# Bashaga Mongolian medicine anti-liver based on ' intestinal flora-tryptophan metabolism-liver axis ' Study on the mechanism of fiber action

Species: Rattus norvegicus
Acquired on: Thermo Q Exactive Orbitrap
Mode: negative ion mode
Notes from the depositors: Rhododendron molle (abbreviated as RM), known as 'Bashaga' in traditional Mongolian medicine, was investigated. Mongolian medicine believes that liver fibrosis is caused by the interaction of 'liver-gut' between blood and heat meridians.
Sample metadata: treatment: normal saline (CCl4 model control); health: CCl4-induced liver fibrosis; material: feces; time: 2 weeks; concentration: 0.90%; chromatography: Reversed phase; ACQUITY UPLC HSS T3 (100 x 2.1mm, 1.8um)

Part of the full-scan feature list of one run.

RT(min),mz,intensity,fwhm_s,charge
10.74,382.8659,3.1e4,19,-
10.74,234.1577,1.7e4,19,-
10.77,367.2640,1.6e5,8,-
10.77,313.2384,1.3e5,11,-
10.77,191.1070,4.6e4,17,-
10.77,554.8898,4.2e4,30,-
10.77,455.9219,3.4e4,40,-
10.77,297.8883,3.3e4,28,-
10.77,391.8006,2.9e4,17,-
10.77,106.0034,1.5e4,43,-
10.77,433.8629,1.4e4,15,-
10.77,215.9933,1.4e4,13,-
10.81,567.4626,3.0e5,8,-
10.81,417.3374,2.5e5,23,1
10.81,485.3244,6.5e4,8,-
10.81,635.4498,4.0e4,11,-
10.81,483.2418,4.0e4,13,-
10.81,203.9038,3.1e4,21,-
10.84,499.3100,1.7e5,21,1
10.84,463.3433,1.5e5,13,-
10.84,212.9103,7.7e4,38,-
10.84,324.2542,6.9e4,6,-
10.84,340.8993,5.7e4,51,-
10.84,116.9611,3.9e4,60,-
10.84,200.9539,3.1e4,28,-
10.84,180.9885,1.7e4,21,-
10.84,359.8866,1.6e4,15,-
10.88,435.9055,7.7e4,58,-
10.88,157.0107,3.5e4,15,-
10.88,339.1996,3.4e4,19,-
10.88,344.8422,3.3e4,38,-
10.88,220.8457,3.2e4,21,-
10.88,206.9209,1.8e4,15,-
10.91,269.2122,1.3e5,9,-
10.91,380.3170,1.1e5,17,-
10.91,116.0241,9.9e4,47,-
10.91,223.8405,8.2e4,36,-
10.91,302.9570,4.8e4,49,-
10.91,602.2400,4.8e4,11,-
10.91,461.8306,2.2e4,15,-
